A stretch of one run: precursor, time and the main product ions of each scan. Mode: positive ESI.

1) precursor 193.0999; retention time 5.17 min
| Ion m/z | int |
| :--- | :--- |
| 103.0525 | 3 |
| 107.0496 | 100 |
| 108.0530 | 13 |
| 121.0650 | 50 |
| 122.0675 | 10 |
| 135.0804 | 32 |
| 136.0823 | 7 |
| 149.0952 | 20 |
| 150.0962 | 4 |
| 191.1425 | 2 |

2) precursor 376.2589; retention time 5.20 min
| Ion m/z | int |
| :--- | :--- |
| 208.1442 | 5 |
| 209.1281 | 23 |
| 218.1281 | 9 |
| 275.1743 | 13 |
| 292.2008 | 31 |
| 293.1860 | 18 |
| 302.1849 | 35 |
| 303.1880 | 6 |
| 358.2464 | 3 |
| 376.2574 | 100 |

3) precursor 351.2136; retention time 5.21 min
| Ion m/z | int |
| :--- | :--- |
| 209.0767 | 2 |
| 211.0936 | 21 |
| 212.0961 | 3 |
| 227.0596 | 7 |
| 228.0651 | 3 |
| 245.0684 | 13 |
| 246.0736 | 4 |
| 263.0791 | 6 |
| 349.1938 | 3 |
| 351.2124 | 100 |

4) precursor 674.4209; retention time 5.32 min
| Ion m/z | int |
| :--- | :--- |
| 142.0224 | 3 |
| 186.0049 | 1 |
| 186.0684 | 9 |
| 201.0938 | 16 |
| 202.1001 | 5 |
| 228.0853 | 2 |
| 245.0372 | 1 |
| 245.0829 | 100 |
| 246.0898 | 17 |
| 247.0807 | 4 |

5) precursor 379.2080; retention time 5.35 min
| Ion m/z | int |
| :--- | :--- |
| 167.0741 | 13 |
| 202.1089 | 16 |
| 233.1148 | 19 |
| 265.0749 | 11 |
| 283.0861 | 21 |
| 291.1208 | 100 |
| 303.1901 | 24 |
| 313.1785 | 13 |
| 331.1876 | 66 |
| 332.1844 | 12 |

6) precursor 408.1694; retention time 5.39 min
| Ion m/z | int |
| :--- | :--- |
| 121.0291 | 27 |
| 149.0609 | 100 |
| 150.0630 | 7 |
| 167.0697 | 11 |
| 217.0819 | 23 |
| 259.0493 | 43 |
| 279.0895 | 7 |
| 287.0801 | 17 |
| 297.1005 | 10 |
| 315.1109 | 47 |

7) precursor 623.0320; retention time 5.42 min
| Ion m/z | int |
| :--- | :--- |
| 331.9548 | 13 |
| 393.9708 | 19 |
| 413.9744 | 13 |
| 415.9735 | 12 |
| 455.9879 | 21 |
| 475.9919 | 18 |
| 477.9886 | 36 |
| 540.0053 | 93 |
| 558.0168 | 34 |
| 623.0320 | 100 |

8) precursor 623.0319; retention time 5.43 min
| Ion m/z | int |
| :--- | :--- |
| 331.9528 | 11 |
| 393.9707 | 22 |
| 413.9763 | 15 |
| 415.9715 | 16 |
| 455.9864 | 22 |
| 475.9931 | 27 |
| 477.9881 | 41 |
| 540.0059 | 100 |
| 558.0156 | 32 |
| 623.0317 | 87 |

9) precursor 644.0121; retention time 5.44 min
| Ion m/z | int |
| :--- | :--- |
| 331.1872 | 100 |
| 332.1907 | 90 |
| 333.1931 | 30 |
| 334.1958 | 4 |
| 335.2162 | 1 |
| 365.1634 | 1 |

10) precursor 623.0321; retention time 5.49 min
| Ion m/z | int |
| :--- | :--- |
| 393.9693 | 19 |
| 413.9764 | 15 |
| 415.9705 | 13 |
| 455.9852 | 15 |
| 475.9923 | 21 |
| 477.9875 | 42 |
| 540.0051 | 100 |
| 541.0079 | 12 |
| 558.0165 | 34 |
| 623.0312 | 99 |

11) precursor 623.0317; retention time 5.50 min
| Ion m/z | int |
| :--- | :--- |
| 393.9712 | 19 |
| 413.9756 | 14 |
| 415.9710 | 12 |
| 455.9863 | 21 |
| 475.9926 | 20 |
| 477.9877 | 38 |
| 540.0049 | 91 |
| 541.0065 | 11 |
| 558.0163 | 32 |
| 623.0309 | 100 |

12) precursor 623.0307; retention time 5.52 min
| Ion m/z | int |
| :--- | :--- |
| 393.9685 | 25 |
| 413.9740 | 15 |
| 415.9688 | 14 |
| 455.9832 | 18 |
| 475.9903 | 24 |
| 477.9864 | 37 |
| 540.0029 | 100 |
| 541.0059 | 13 |
| 558.0143 | 37 |
| 623.0288 | 95 |

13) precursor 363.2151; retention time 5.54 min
| Ion m/z | int |
| :--- | :--- |
| 135.0447 | 5 |
| 145.0476 | 9 |
| 202.1120 | 8 |
| 257.0701 | 5 |
| 313.1728 | 20 |
| 314.1888 | 6 |
| 331.1855 | 16 |
| 345.1763 | 6 |
| 345.2053 | 6 |
| 363.2123 | 100 |

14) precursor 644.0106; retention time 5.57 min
| Ion m/z | int |
| :--- | :--- |
| 331.1877 | 98 |
| 332.1926 | 40 |
| 333.2013 | 18 |
| 334.1973 | 8 |
| 335.2161 | 100 |
| 336.2278 | 12 |
| 347.1396 | 7 |
| 582.0142 | 7 |
| 602.0135 | 13 |
| 644.0059 | 32 |

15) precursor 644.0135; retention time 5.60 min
| Ion m/z | int |
| :--- | :--- |
| 331.1861 | 78 |
| 332.1956 | 22 |
| 333.2029 | 100 |
| 334.2093 | 33 |
| 335.2197 | 25 |
| 461.1967 | 4 |
| 462.2035 | 4 |
| 582.0007 | 4 |
| 602.0386 | 5 |
| 644.0208 | 14 |

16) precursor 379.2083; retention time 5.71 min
| Ion m/z | int |
| :--- | :--- |
| 105.0741 | 8 |
| 115.9598 | 7 |
| 123.0438 | 9 |
| 153.0163 | 8 |
| 166.1626 | 7 |
| 202.1092 | 13 |
| 247.0930 | 100 |
| 248.0942 | 11 |
| 321.2065 | 7 |
| 323.1647 | 7 |

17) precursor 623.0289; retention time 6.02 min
| Ion m/z | int |
| :--- | :--- |
| 393.9703 | 20 |
| 413.9781 | 14 |
| 415.9761 | 12 |
| 455.9897 | 17 |
| 475.9962 | 20 |
| 477.9932 | 40 |
| 540.0109 | 100 |
| 541.0143 | 11 |
| 558.0199 | 34 |
| 623.0374 | 100 |

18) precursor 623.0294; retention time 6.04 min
| Ion m/z | int |
| :--- | :--- |
| 331.9515 | 15 |
| 393.9641 | 25 |
| 413.9695 | 17 |
| 415.9634 | 17 |
| 455.9787 | 19 |
| 475.9819 | 28 |
| 477.9820 | 44 |
| 539.9972 | 100 |
| 540.9966 | 12 |
| 558.0060 | 37 |

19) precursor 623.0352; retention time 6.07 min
| Ion m/z | int |
| :--- | :--- |
| 393.9688 | 19 |
| 413.9762 | 11 |
| 415.9688 | 13 |
| 455.9841 | 17 |
| 475.9923 | 19 |
| 477.9872 | 35 |
| 540.0038 | 100 |
| 541.0077 | 12 |
| 558.0141 | 29 |
| 623.0302 | 91 |

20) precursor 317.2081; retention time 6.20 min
| Ion m/z | int |
| :--- | :--- |
| 107.0486 | 5 |
| 124.1182 | 7 |
| 137.0978 | 6 |
| 139.0748 | 6 |
| 186.1067 | 5 |
| 202.1041 | 6 |
| 260.0620 | 22 |
| 262.0511 | 9 |
| 315.2789 | 5 |
| 317.2064 | 100 |

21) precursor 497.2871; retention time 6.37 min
| Ion m/z | int |
| :--- | :--- |
| 184.0712 | 8 |
| 229.0843 | 10 |
| 325.1769 | 6 |
| 325.2173 | 31 |
| 326.2200 | 19 |
| 353.2086 | 54 |
| 354.2086 | 6 |
| 371.2189 | 100 |
| 372.2312 | 20 |
| 497.2937 | 92 |

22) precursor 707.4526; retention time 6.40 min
| Ion m/z | int |
| :--- | :--- |
| 165.0895 | 1 |
| 177.1122 | 1 |
| 340.1865 | 1 |
| 358.0934 | 1 |
| 385.1873 | 1 |
| 386.1789 | 1 |
| 539.2656 | 4 |
| 649.4403 | 3 |
| 650.4457 | 1 |
| 707.4576 | 100 |

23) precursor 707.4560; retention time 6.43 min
| Ion m/z | int |
| :--- | :--- |
| 177.1163 | 1 |
| 184.0767 | 2 |
| 187.1503 | 1 |
| 228.0990 | 1 |
| 339.1931 | 1 |
| 539.2719 | 1 |
| 540.2731 | 1 |
| 649.4510 | 2 |
| 651.4522 | 1 |
| 707.4596 | 100 |

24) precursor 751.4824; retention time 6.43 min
| Ion m/z | int |
| :--- | :--- |
| 115.1145 | 3 |
| 125.1163 | 3 |
| 184.0731 | 3 |
| 219.1828 | 3 |
| 313.1441 | 3 |
| 396.1961 | 3 |
| 467.3158 | 3 |
| 583.2851 | 6 |
| 747.5698 | 3 |
| 751.4713 | 100 |

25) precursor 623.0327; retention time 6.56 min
| Ion m/z | int |
| :--- | :--- |
| 331.9541 | 12 |
| 393.9693 | 20 |
| 413.9772 | 16 |
| 415.9712 | 15 |
| 455.9872 | 19 |
| 475.9926 | 20 |
| 477.9897 | 35 |
| 540.0055 | 100 |
| 558.0162 | 34 |
| 623.0308 | 88 |

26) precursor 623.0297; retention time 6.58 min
| Ion m/z | int |
| :--- | :--- |
| 331.9507 | 12 |
| 393.9686 | 23 |
| 413.9750 | 13 |
| 415.9713 | 14 |
| 455.9863 | 20 |
| 475.9903 | 28 |
| 477.9863 | 39 |
| 540.0037 | 100 |
| 558.0137 | 30 |
| 623.0286 | 90 |

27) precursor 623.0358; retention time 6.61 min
| Ion m/z | int |
| :--- | :--- |
| 351.9554 | 13 |
| 393.9683 | 23 |
| 413.9726 | 18 |
| 415.9695 | 14 |
| 455.9844 | 23 |
| 475.9888 | 27 |
| 477.9846 | 46 |
| 540.0028 | 100 |
| 558.0125 | 34 |
| 623.0284 | 88 |

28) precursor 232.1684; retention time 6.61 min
| Ion m/z | int |
| :--- | :--- |
| 107.0509 | 13 |
| 108.0652 | 6 |
| 178.0132 | 6 |
| 189.1103 | 6 |
| 202.1318 | 13 |
| 216.1328 | 19 |
| 217.1456 | 31 |
| 218.1532 | 6 |
| 230.1442 | 9 |
| 232.1683 | 100 |

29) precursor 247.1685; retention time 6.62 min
| Ion m/z | int |
| :--- | :--- |
| 107.0487 | 100 |
| 108.0506 | 8 |
| 121.0624 | 3 |
| 135.0782 | 52 |
| 136.0797 | 5 |
| 149.1075 | 3 |
| 157.0666 | 3 |
| 163.1099 | 59 |
| 164.1103 | 6 |
| 177.1284 | 3 |

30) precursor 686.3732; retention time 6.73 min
| Ion m/z | int |
| :--- | :--- |
| 415.1246 | 8 |
| 471.1814 | 21 |
| 527.2375 | 14 |
| 528.2493 | 12 |
| 583.3129 | 31 |
| 584.3136 | 10 |
| 642.3799 | 100 |
| 643.3838 | 57 |
| 644.3881 | 13 |
| 686.3664 | 10 |

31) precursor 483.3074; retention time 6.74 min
| Ion m/z | int |
| :--- | :--- |
| 163.0752 | 57 |
| 283.1699 | 13 |
| 301.1477 | 18 |
| 309.2147 | 18 |
| 325.2091 | 15 |
| 423.2499 | 71 |
| 424.2443 | 16 |
| 437.3005 | 38 |
| 451.2838 | 18 |
| 483.3094 | 100 |

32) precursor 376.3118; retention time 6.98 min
| Ion m/z | int |
| :--- | :--- |
| 102.0939 | 34 |
| 123.1185 | 37 |
| 128.1101 | 9 |
| 202.1088 | 18 |
| 302.1948 | 39 |
| 303.2009 | 11 |
| 311.2942 | 100 |
| 312.3005 | 16 |
| 368.3521 | 55 |
| 369.3571 | 18 |

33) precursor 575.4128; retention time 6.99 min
| Ion m/z | int |
| :--- | :--- |
| 102.0945 | 2 |
| 105.0701 | 1 |
| 123.1160 | 2 |
| 307.2666 | 2 |
| 308.2657 | 1 |
| 364.3216 | 11 |
| 365.3196 | 2 |
| 519.2574 | 11 |
| 520.2620 | 3 |
| 575.4135 | 100 |

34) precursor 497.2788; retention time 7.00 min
| Ion m/z | int |
| :--- | :--- |
| 100.0808 | 2 |
| 202.1114 | 2 |
| 308.1187 | 2 |
| 309.1215 | 2 |
| 385.1535 | 4 |
| 386.1494 | 2 |
| 441.2122 | 34 |
| 442.2182 | 13 |
| 443.1330 | 2 |
| 497.2766 | 100 |

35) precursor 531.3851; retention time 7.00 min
| Ion m/z | int |
| :--- | :--- |
| 99.0820 | 1 |
| 145.0546 | 1 |
| 178.1223 | 1 |
| 251.0474 | 5 |
| 307.1095 | 10 |
| 337.1786 | 1 |
| 363.1693 | 10 |
| 364.1814 | 1 |
| 419.2351 | 3 |
| 531.3862 | 100 |

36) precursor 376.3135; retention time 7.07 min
| Ion m/z | int |
| :--- | :--- |
| 102.0920 | 27 |
| 123.1182 | 45 |
| 202.1060 | 17 |
| 284.1849 | 9 |
| 302.1956 | 65 |
| 311.2937 | 100 |
| 312.2995 | 18 |
| 368.3517 | 81 |
| 369.3511 | 19 |
| 374.2983 | 34 |

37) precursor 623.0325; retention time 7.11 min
| Ion m/z | int |
| :--- | :--- |
| 331.9512 | 10 |
| 393.9692 | 26 |
| 413.9748 | 19 |
| 415.9704 | 14 |
| 455.9842 | 23 |
| 475.9925 | 27 |
| 477.9877 | 39 |
| 540.0027 | 100 |
| 558.0157 | 37 |
| 623.0290 | 86 |

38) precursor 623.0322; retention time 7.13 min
| Ion m/z | int |
| :--- | :--- |
| 331.9531 | 13 |
| 393.9691 | 23 |
| 413.9754 | 16 |
| 415.9735 | 16 |
| 455.9867 | 20 |
| 475.9935 | 26 |
| 477.9885 | 42 |
| 540.0055 | 100 |
| 558.0178 | 35 |
| 623.0315 | 94 |

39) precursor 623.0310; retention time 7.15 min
| Ion m/z | int |
| :--- | :--- |
| 331.9544 | 13 |
| 393.9704 | 23 |
| 413.9763 | 17 |
| 415.9721 | 15 |
| 455.9873 | 20 |
| 475.9927 | 26 |
| 477.9886 | 37 |
| 540.0064 | 100 |
| 558.0160 | 35 |
| 623.0314 | 93 |

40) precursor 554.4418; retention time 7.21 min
| Ion m/z | int |
| :--- | :--- |
| 102.0913 | 9 |
| 123.1163 | 13 |
| 283.2597 | 42 |
| 284.2657 | 8 |
| 300.2860 | 4 |
| 340.3167 | 100 |
| 341.3217 | 29 |
| 366.3318 | 4 |
| 552.6031 | 5 |
| 554.4378 | 11 |

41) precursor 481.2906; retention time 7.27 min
| Ion m/z | int |
| :--- | :--- |
| 355.2212 | 62 |
| 356.2242 | 13 |
| 357.2293 | 2 |
| 373.2314 | 2 |
| 463.2711 | 1 |
| 481.2860 | 100 |

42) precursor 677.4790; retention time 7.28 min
| Ion m/z | int |
| :--- | :--- |
| 179.0307 | 6 |
| 184.0697 | 11 |
| 216.0829 | 6 |
| 385.1691 | 7 |
| 401.2343 | 5 |
| 481.2429 | 11 |
| 481.2922 | 23 |
| 482.2923 | 13 |
| 508.1040 | 6 |
| 677.4802 | 100 |

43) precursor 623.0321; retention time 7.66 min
| Ion m/z | int |
| :--- | :--- |
| 331.9537 | 14 |
| 393.9721 | 25 |
| 413.9790 | 18 |
| 415.9724 | 19 |
| 455.9869 | 20 |
| 475.9932 | 28 |
| 477.9894 | 44 |
| 540.0074 | 100 |
| 558.0167 | 35 |
| 623.0332 | 98 |

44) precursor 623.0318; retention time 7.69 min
| Ion m/z | int |
| :--- | :--- |
| 393.9687 | 20 |
| 413.9782 | 12 |
| 415.9723 | 12 |
| 455.9874 | 19 |
| 475.9935 | 20 |
| 477.9901 | 35 |
| 540.0057 | 93 |
| 541.0107 | 13 |
| 558.0163 | 30 |
| 623.0323 | 100 |

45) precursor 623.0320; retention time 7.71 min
| Ion m/z | int |
| :--- | :--- |
| 393.9701 | 19 |
| 413.9783 | 15 |
| 415.9738 | 13 |
| 455.9872 | 20 |
| 475.9944 | 21 |
| 477.9900 | 38 |
| 540.0071 | 91 |
| 541.0081 | 10 |
| 558.0161 | 30 |
| 623.0327 | 100 |

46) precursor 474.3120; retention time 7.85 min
| Ion m/z | int |
| :--- | :--- |
| 145.0931 | 2 |
| 250.0621 | 36 |
| 251.0639 | 7 |
| 306.1235 | 100 |
| 307.1302 | 17 |
| 308.1324 | 3 |
| 362.1871 | 75 |
| 363.1908 | 25 |
| 418.2498 | 14 |
| 419.2568 | 6 |

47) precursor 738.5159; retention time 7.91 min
| Ion m/z | int |
| :--- | :--- |
| 120.9661 | 42 |
| 164.0090 | 100 |
| 381.2919 | 7 |
| 439.2246 | 12 |
| 575.5040 | 62 |
| 576.5001 | 31 |
| 597.4839 | 52 |
| 598.4905 | 20 |
| 599.4990 | 13 |
| 695.4650 | 21 |

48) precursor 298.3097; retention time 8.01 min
| Ion m/z | int |
| :--- | :--- |
| 102.0868 | 3 |
| 116.1036 | 3 |
| 119.0824 | 2 |
| 125.0766 | 2 |
| 130.1225 | 3 |
| 144.1419 | 4 |
| 158.1475 | 3 |
| 256.2642 | 5 |
| 296.2919 | 3 |
| 298.3079 | 100 |

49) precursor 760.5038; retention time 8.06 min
| Ion m/z | int |
| :--- | :--- |
| 167.9782 | 6 |
| 184.0751 | 100 |
| 185.0779 | 6 |
| 185.9951 | 6 |
| 239.2373 | 9 |
| 263.2416 | 8 |
| 350.2688 | 8 |
| 439.2265 | 7 |
| 575.5094 | 60 |
| 576.5130 | 29 |

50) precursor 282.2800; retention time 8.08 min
| Ion m/z | int |
| :--- | :--- |
| 96.0876 | 9 |
| 109.0950 | 12 |
| 110.1001 | 9 |
| 150.0200 | 7 |
| 159.0879 | 8 |
| 165.0499 | 8 |
| 184.1697 | 9 |
| 206.1948 | 7 |
| 227.1073 | 9 |
| 282.2760 | 100 |

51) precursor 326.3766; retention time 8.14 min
| Ion m/z | int |
| :--- | :--- |
| 98.9853 | 7 |
| 100.0771 | 7 |
| 114.0884 | 8 |
| 126.0938 | 8 |
| 127.0796 | 8 |
| 156.1410 | 12 |
| 282.3132 | 11 |
| 284.3301 | 7 |
| 324.3292 | 19 |
| 326.3759 | 100 |

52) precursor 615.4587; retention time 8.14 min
| Ion m/z | int |
| :--- | :--- |
| 317.2087 | 10 |
| 335.2168 | 100 |
| 336.2166 | 19 |
| 337.2383 | 7 |
| 338.2298 | 5 |
| 595.4233 | 12 |
| 597.4420 | 7 |
| 599.4656 | 4 |
| 613.4434 | 19 |
| 615.4540 | 94 |

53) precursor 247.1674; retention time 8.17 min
| Ion m/z | int |
| :--- | :--- |
| 124.0877 | 100 |
| 125.0883 | 5 |
| 148.0855 | 35 |
| 159.0809 | 6 |
| 172.0943 | 6 |
| 186.1018 | 5 |
| 187.0428 | 7 |
| 203.1201 | 8 |
| 245.1471 | 7 |

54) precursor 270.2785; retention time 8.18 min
| Ion m/z | int |
| :--- | :--- |
| 124.0917 | 6 |
| 140.1457 | 11 |
| 172.0830 | 4 |
| 181.0303 | 4 |
| 186.1024 | 5 |
| 198.0692 | 4 |
| 224.2372 | 4 |
| 238.2487 | 4 |
| 252.2685 | 14 |
| 270.2778 | 100 |

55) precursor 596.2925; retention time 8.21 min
| Ion m/z | int |
| :--- | :--- |
| 285.0042 | 1 |
| 331.3077 | 1 |
| 441.2117 | 2 |
| 442.2000 | 1 |
| 497.2674 | 9 |
| 498.2810 | 1 |
| 592.6655 | 15 |
| 593.6688 | 48 |
| 594.6710 | 15 |
| 596.2837 | 100 |

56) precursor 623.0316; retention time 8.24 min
| Ion m/z | int |
| :--- | :--- |
| 393.9689 | 25 |
| 413.9737 | 15 |
| 415.9697 | 14 |
| 455.9855 | 21 |
| 475.9909 | 24 |
| 477.9872 | 40 |
| 540.0063 | 100 |
| 541.0061 | 13 |
| 558.0171 | 34 |
| 623.0316 | 99 |

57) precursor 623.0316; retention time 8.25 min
| Ion m/z | int |
| :--- | :--- |
| 331.9540 | 11 |
| 393.9700 | 21 |
| 413.9764 | 18 |
| 415.9718 | 12 |
| 455.9838 | 21 |
| 475.9953 | 22 |
| 477.9865 | 33 |
| 540.0047 | 91 |
| 558.0162 | 29 |
| 623.0317 | 100 |

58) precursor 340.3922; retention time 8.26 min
| Ion m/z | int |
| :--- | :--- |
| 123.1205 | 1 |
| 165.0930 | 1 |
| 256.2633 | 8 |
| 257.2613 | 3 |
| 270.2824 | 1 |
| 298.3098 | 17 |
| 299.3115 | 3 |
| 338.3466 | 2 |
| 338.3936 | 1 |
| 340.3930 | 100 |

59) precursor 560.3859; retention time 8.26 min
| Ion m/z | int |
| :--- | :--- |
| 312.3560 | 8 |
| 329.1379 | 8 |
| 347.1405 | 52 |
| 403.2012 | 100 |
| 404.2057 | 28 |
| 405.1769 | 9 |
| 405.2059 | 15 |
| 459.2615 | 31 |
| 460.2636 | 18 |
| 515.3290 | 16 |

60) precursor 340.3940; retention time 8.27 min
| Ion m/z | int |
| :--- | :--- |
| 256.2636 | 11 |
| 257.2657 | 2 |
| 298.3103 | 19 |
| 299.3134 | 3 |
| 338.3386 | 4 |
| 338.3776 | 1 |
| 340.3920 | 100 |

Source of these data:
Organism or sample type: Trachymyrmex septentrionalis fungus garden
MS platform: maXis
Material: fungus garden
Method: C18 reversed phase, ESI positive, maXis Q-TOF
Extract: dichloromethane:methanol 2:1
Data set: 3D Trachymyrmex septentrionalis fungus garden deconstruction
